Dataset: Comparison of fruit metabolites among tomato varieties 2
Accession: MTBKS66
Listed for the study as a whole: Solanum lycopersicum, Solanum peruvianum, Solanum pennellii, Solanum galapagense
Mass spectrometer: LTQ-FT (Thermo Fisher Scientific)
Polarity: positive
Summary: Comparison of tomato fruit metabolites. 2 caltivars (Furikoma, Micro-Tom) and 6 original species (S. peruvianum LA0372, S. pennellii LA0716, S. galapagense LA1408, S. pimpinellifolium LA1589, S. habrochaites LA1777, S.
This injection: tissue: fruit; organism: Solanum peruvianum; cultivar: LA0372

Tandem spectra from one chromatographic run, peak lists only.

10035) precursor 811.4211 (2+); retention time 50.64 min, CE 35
Mass      RA (%)
===================
737.0814  100
680.2365  45
788.4400  22
736.4796  20
1165.5540 16
680.9488  13
666.1479  12
722.7813  11
793.5383  10
1164.5044 7
1222.5304 7
1066.4878 6
1166.6393 5
666.9949  5
727.9818  5
1065.3955 4
995.5014  4
1223.6179 4
794.3818  3
723.5053  3
1221.5299 3
801.8510  2
994.4683  2

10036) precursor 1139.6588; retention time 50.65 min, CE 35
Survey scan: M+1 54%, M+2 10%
Mass      RA (%)
===================
1081.5632 100
1121.6282 40
1010.4839 4
1111.6663 3
1053.5634 3
1082.6169 3

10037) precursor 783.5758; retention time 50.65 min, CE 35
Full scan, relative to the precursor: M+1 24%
Mass      RA (%)
===================
520.5681  100
763.4706  93
502.4135  86
503.5198  75
521.3192  57
481.4689  46
739.7360  43
453.1677  42
611.6798  39
433.4237  38
499.4258  38
671.0584  29
523.4802  28
383.8655  25
704.6642  23
373.3870  22
685.3651  21
747.3758  21
619.1545  20
449.0614  20
742.6055  18
501.1528  15
389.0103  15
727.7660  15
395.4132  14
539.4130  13
411.4491  12
672.5810  12
665.3168  12
765.1378  11
653.7140  11
451.5473  10
737.2363  9
660.3329  8
294.2364  8
574.3785  8

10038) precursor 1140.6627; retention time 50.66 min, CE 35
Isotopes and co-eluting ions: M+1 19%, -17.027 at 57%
Mass      RA (%)
===================
1082.5498 100
1081.5785 84
1122.5302 42
1121.5769 31
1010.4945 4
1112.6232 4
1011.4987 3
1054.6036 3
1053.5780 2
1111.6270 2

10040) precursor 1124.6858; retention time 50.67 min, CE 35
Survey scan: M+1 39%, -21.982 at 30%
Mass      RA (%)
===================
1066.5874 100
1106.6665 25
1065.7354 23
1106.0635 7
995.6221  6
1038.6194 4
1067.6174 3
1096.5844 3
864.5780  2

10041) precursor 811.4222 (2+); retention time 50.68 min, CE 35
Mass      RA (%)
===================
736.8460  100
680.3200  48
737.5191  26
1165.5112 19
788.3455  17
666.5330  13
722.8442  12
681.0574  11
793.5866  9
1164.5277 9
1222.4799 7
789.1893  7
1166.5608 7
1066.4797 6
723.5456  5
728.2073  5
1223.4940 4
1221.4530 4
1065.5300 3
995.4795  3
794.3751  3
665.9273  3
308.2133  3
780.2363  2
1067.4875 2
996.5503  2
994.4771  2

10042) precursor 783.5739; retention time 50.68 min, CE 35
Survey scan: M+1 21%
Mass      RA (%)
===================
317.2581  100
502.3599  93
520.2566  62
641.9028  44
407.2940  43
503.5057  43
763.3678  41
642.9896  37
633.2676  36
453.3203  28
709.6116  24
765.3306  21
522.4496  20
500.5384  19
409.3887  19
313.2232  19
521.2187  19
477.5006  17
761.8781  16
527.3080  16
373.2990  14
766.7823  14
417.4661  13
697.9781  13
629.3382  13
553.7261  12
357.9037  11
661.7330  10
415.2634  10
446.4701  10
623.2824  9
727.0900  9
377.3240  8
471.1921  8
389.3422  8
504.4810  7

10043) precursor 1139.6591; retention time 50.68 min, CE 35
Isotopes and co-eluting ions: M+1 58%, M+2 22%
Mass      RA (%)
===================
1081.5629 100
1121.5690 37
1010.4958 4
1053.5132 4
1082.5753 3
1111.4958 3

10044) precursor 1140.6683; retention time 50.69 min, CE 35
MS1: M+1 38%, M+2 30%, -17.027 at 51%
Mass      RA (%)
===================
1082.5941 100
1122.5149 43
1081.6874 19
1011.5437 4
1054.4827 4
1083.6252 4
1112.6609 3

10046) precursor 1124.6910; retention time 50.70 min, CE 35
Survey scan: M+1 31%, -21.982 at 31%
Mass      RA (%)
===================
1066.5996 100
1065.5818 36
1106.6702 23
1105.7476 9
995.5938  6
994.7737  4
1067.5507 4
1096.6350 4
1038.6320 3

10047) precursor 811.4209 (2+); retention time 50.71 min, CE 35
Mass      RA (%)
===================
736.9625  100
680.2859  47
788.5266  13
1165.5607 13
722.9997  11
681.0767  10
666.4566  10
793.6644  9
1222.5896 7
1066.5116 7
1164.5154 6
728.0237  5
1065.5422 4
1166.6301 4
802.1301  3
995.5774  3
1221.6442 3
794.5775  3
1067.5214 2
1223.6044 2
308.1878  2

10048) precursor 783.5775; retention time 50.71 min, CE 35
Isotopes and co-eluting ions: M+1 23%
Mass      RA (%)
===================
502.2834  100
521.4850  48
553.6696  25
629.1624  25
317.3936  23
527.3395  21
373.1680  21
503.4374  19
453.2809  19
520.5859  19
764.6295  16
495.8992  15
710.0532  13
310.1778  13
620.9439  13
642.3787  12
693.5114  12
630.5947  12
721.9780  11
532.4026  10
732.0151  9
648.0266  9
654.5638  9
444.8792  9
562.4348  9
736.8881  8
727.6827  8
545.3828  8
756.7220  7
505.2471  7
557.5104  7
474.3320  7
639.3867  6
475.1576  6
697.1053  6
469.2454  6

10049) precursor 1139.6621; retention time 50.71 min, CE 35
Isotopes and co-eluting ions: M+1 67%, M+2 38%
Mass      RA (%)
===================
1081.5455 100
1121.6162 39
1010.5189 4
1053.5958 3
1082.6145 3
1111.6199 2

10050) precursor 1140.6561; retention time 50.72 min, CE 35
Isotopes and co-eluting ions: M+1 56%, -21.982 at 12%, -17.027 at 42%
Mass      RA (%)
===================
1082.6265 100
1122.5688 41
1081.7571 31
1121.7476 10
1011.5164 6
1054.5848 3
1083.5526 3
1112.4041 3

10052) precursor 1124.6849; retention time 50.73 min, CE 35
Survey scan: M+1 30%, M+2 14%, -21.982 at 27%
Mass      RA (%)
===================
1066.6443 100
1065.7505 37
1106.6257 24
1105.7941 8
995.6211  7
1038.6775 4
1096.6162 4
994.6519  2

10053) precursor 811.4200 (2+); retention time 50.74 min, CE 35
Mass      RA (%)
===================
736.9288  100
680.2506  35
788.4716  16
1165.5435 14
723.0613  14
681.0052  11
666.1827  8
793.7055  7
1164.4570 7
1222.5305 7
1066.4758 5
1166.5167 4
728.5684  4
737.9890  4
1065.4822 4
666.9840  3
995.4316  3
801.8348  2
727.8240  2
1223.5845 2
1221.5281 2
794.7502  2

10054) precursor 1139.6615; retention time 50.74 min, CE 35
Mass      RA (%)
===================
1081.5657 100
1121.6304 39
1010.4781 4
1111.5487 3
1053.6094 3
1082.6168 2

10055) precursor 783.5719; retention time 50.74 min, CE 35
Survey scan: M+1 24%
Mass      RA (%)
===================
553.5472  100
502.9024  62
764.9918  50
317.3922  41
375.1635  34
573.7432  27
765.9451  27
554.2501  26
748.2239  25
373.3223  23
645.2911  20
521.2557  18
685.2241  17
638.0975  16
526.8018  16
527.6208  15
452.7170  14
763.8222  14
624.6062  14
742.7248  12
556.1848  12
720.1195  12
408.1456  12
463.0443  11
737.0425  11
337.1771  11
654.8107  11
523.4130  11
520.1727  11
518.3377  10
485.2563  10
678.9673  8
642.7435  8
391.4381  7
708.6992  7
505.3862  7

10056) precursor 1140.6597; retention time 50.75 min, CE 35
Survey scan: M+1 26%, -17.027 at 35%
Mass      RA (%)
===================
1082.5481 100
1122.5554 48
1081.6433 16
1011.5339 4
1112.6171 3
1083.5337 2

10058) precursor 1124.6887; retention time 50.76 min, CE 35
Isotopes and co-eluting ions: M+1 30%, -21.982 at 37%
Mass      RA (%)
===================
1066.5020 100
1106.6227 21
995.5719  5
1038.6348 3
1067.6185 3
1096.7477 3
1105.9043 3
864.4205  2

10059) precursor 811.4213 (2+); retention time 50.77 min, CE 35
Mass      RA (%)
===================
736.9965  100
680.2468  46
788.4865  25
1165.5422 16
736.3314  13
681.0915  12
793.6820  12
722.7791  12
666.2291  9
728.0128  7
1222.4631 7
1164.5668 6
1166.5178 6
1066.5226 6
723.4105  6
738.0807  5
666.8967  4
1065.4036 4
995.5589  3
1221.5035 3
1067.4963 2
1223.4929 2

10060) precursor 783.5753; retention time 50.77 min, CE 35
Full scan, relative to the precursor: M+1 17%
Mass      RA (%)
===================
553.5069  100
520.4197  96
765.4180  82
502.5073  52
521.2759  47
731.3918  41
453.2708  41
503.4071  40
568.6149  40
373.3992  34
747.3063  33
733.4172  28
554.3384  28
317.2615  28
611.7272  25
652.8290  24
523.4761  23
438.0848  22
727.2479  20
738.8245  19
564.3560  18
737.1625  18
407.1230  17
763.3447  17
500.5030  16
476.1196  15
415.1232  14
598.4626  14
397.3013  13
347.2518  11
590.4874  11
318.3087  10
543.5558  10
573.1243  9
583.2287  8
489.4662  8

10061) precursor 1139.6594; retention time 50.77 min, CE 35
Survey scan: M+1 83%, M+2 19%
Mass      RA (%)
===================
1081.5771 100
1121.5623 38
1010.6047 5
1082.6265 3
1053.5918 3
1111.6921 3

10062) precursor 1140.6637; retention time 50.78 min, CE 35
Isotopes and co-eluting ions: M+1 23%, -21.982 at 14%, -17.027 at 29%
Mass      RA (%)
===================
1082.5864 100
1081.6797 42
1122.6062 41
1121.6757 15
1011.5857 5
1054.6023 3
1112.6232 3

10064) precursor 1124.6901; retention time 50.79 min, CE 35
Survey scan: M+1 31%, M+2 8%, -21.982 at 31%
Mass      RA (%)
===================
1066.5974 100
1106.6403 26
1065.8572 14
995.5627  7
1067.6257 4
1038.6436 4
1096.7067 3

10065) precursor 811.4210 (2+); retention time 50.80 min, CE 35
Mass      RA (%)
===================
736.7852  100
680.4993  45
737.4701  33
788.5683  28
722.9944  23
1165.5120 21
666.4567  15
679.8118  12
1066.4971 9
1222.4836 8
1164.5625 8
794.2005  7
1166.5398 7
793.3615  6
728.0594  5
1065.4852 5
802.0659  4
681.4733  4
995.4224  4
1223.4104 4
1221.5364 3
789.5522  3
308.2831  3
1067.5088 2

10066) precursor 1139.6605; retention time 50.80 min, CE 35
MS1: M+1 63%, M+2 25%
Mass      RA (%)
===================
1081.5830 100
1121.6133 40
1010.4935 4
1082.5496 3
1111.6572 3
1053.5613 3

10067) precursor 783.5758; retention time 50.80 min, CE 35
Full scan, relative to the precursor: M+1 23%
Mass      RA (%)
===================
744.1656  100
502.4309  78
615.1631  63
453.3544  59
554.4920  55
503.5148  38
520.5081  33
629.3714  29
611.4296  27
553.3985  25
443.1500  23
521.5059  22
522.3418  22
749.5248  21
539.2874  20
727.4381  19
355.3975  18
737.0276  18
469.5178  18
501.1990  17
479.5372  16
356.4010  16
545.4683  15
471.5764  15
316.8564  14
431.1285  14
505.2502  13
523.3333  12
411.7256  11
685.7570  11
747.3655  10
610.1226  9
238.2643  9
590.4774  8
516.4301  8
444.1185  7

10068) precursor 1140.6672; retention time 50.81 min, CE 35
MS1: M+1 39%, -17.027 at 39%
Mass      RA (%)
===================
1082.5903 100
1081.5979 78
1122.5825 45
1121.6248 29
1010.4729 4
1011.5544 4
1112.6702 3
1083.5537 3
1054.6357 2
1111.4440 2

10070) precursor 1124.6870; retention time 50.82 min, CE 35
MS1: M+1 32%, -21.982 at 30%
Mass      RA (%)
===================
1066.6527 100
1065.8271 27
1106.6562 25
995.7288  6
1105.8257 5
1038.5889 4
1096.6243 4
1067.5889 3
994.7911  2

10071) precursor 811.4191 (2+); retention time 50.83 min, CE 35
Mass      RA (%)
===================
736.8290  100
680.1846  48
737.5568  26
681.0170  22
788.4350  20
1165.5300 19
722.9294  13
666.2824  12
793.6592  12
1222.5690 8
1066.4546 7
667.0573  6
727.9547  5
794.4662  5
723.6700  5
1164.4906 4
995.4807  4
1166.5299 4
1065.6445 4
802.0380  4
1223.4578 3
308.2183  3
1221.6086 3
994.3252  2
439.3394  2
1067.5168 2

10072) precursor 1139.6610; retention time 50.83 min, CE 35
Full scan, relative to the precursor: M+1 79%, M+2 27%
Mass      RA (%)
===================
1081.5427 100
1121.6100 40
1010.5803 4
1053.5187 3
1111.6287 3
1082.5868 3

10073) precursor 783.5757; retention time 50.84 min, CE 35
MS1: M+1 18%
Mass      RA (%)
===================
502.3770  100
553.6042  97
317.2153  80
453.3046  68
520.5463  54
727.3394  51
503.4995  47
600.0124  42
411.0848  26
465.1276  25
573.7997  23
671.8600  22
656.2615  20
766.0062  19
531.6774  18
444.7275  16
729.4157  16
521.6246  15
679.0870  14
763.6566  13
603.5179  13
319.7737  12
523.2451  12
629.3969  11
283.0426  11
763.0450  10
765.1588  10
723.9186  10
739.2747  9
652.2586  9
545.1894  9
537.4436  8
527.3927  8
431.5181  8
561.0851  8
391.3663  7

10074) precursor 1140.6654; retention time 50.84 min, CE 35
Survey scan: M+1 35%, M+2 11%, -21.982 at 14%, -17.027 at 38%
Mass      RA (%)
===================
1082.5459 100
1081.5459 61
1122.5552 44
1121.5808 22
1011.6079 4
1112.6676 3
1010.5024 3
1054.6611 2
1083.5237 2

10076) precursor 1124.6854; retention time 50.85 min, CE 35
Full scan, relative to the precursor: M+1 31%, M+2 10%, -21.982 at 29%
Mass      RA (%)
===================
1066.5886 100
1065.7184 24
1106.6304 23
995.5593  7
1105.9294 6
1038.6340 4
1096.6453 4
1067.6060 2

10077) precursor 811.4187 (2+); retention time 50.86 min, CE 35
Mass      RA (%)
===================
736.7812  100
680.2370  46
737.4718  30
680.9973  18
788.3483  18
1165.5785 17
722.7767  13
666.2274  11
793.6367  9
789.0751  9
1164.4917 8
1222.5214 7
1066.4645 7
1166.5237 6
1065.5037 6
728.1838  6
723.6469  4
1221.6680 4
667.1871  4
995.4637  3
1067.4839 3
994.4783  2
801.8157  2
794.4374  2
456.2759  2

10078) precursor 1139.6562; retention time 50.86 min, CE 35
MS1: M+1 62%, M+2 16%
Mass      RA (%)
===================
1081.5393 100
1121.6162 40
1010.5510 5
1082.5997 3
1111.5659 3
1053.5054 3

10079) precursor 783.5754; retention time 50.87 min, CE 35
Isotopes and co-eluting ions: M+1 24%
Mass      RA (%)
===================
502.1129  100
558.8324  52
503.3289  51
765.2903  31
669.9271  26
520.3947  25
499.4671  25
731.2452  24
521.8835  21
677.2230  19
453.3452  19
737.1041  19
553.2015  19
743.3679  19
505.1810  18
644.2426  15
424.7807  15
539.0357  13
519.4963  13
727.5785  13
431.2976  12
758.4258  12
353.1628  11
644.8730  11
451.4286  11
470.8922  10
668.1298  10
708.3381  9
373.2188  9
625.3240  9
637.2198  8
531.3070  8
449.3382  8
671.4987  7
527.0781  7
388.3553  6

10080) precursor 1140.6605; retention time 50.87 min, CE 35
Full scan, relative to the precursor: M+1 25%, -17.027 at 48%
Mass      RA (%)
===================
1082.6097 100
1081.7063 64
1122.5615 43
1121.5674 20
1011.5944 4
1054.6351 3
1112.5740 3
1010.4623 2

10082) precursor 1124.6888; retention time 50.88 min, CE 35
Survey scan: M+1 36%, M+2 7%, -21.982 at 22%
Mass      RA (%)
===================
1066.6360 100
1065.7717 34
1106.6736 26
1105.7588 7
995.6678  6
1038.5916 4
1096.6112 4
1067.7072 3
864.4302  2
994.7327  2
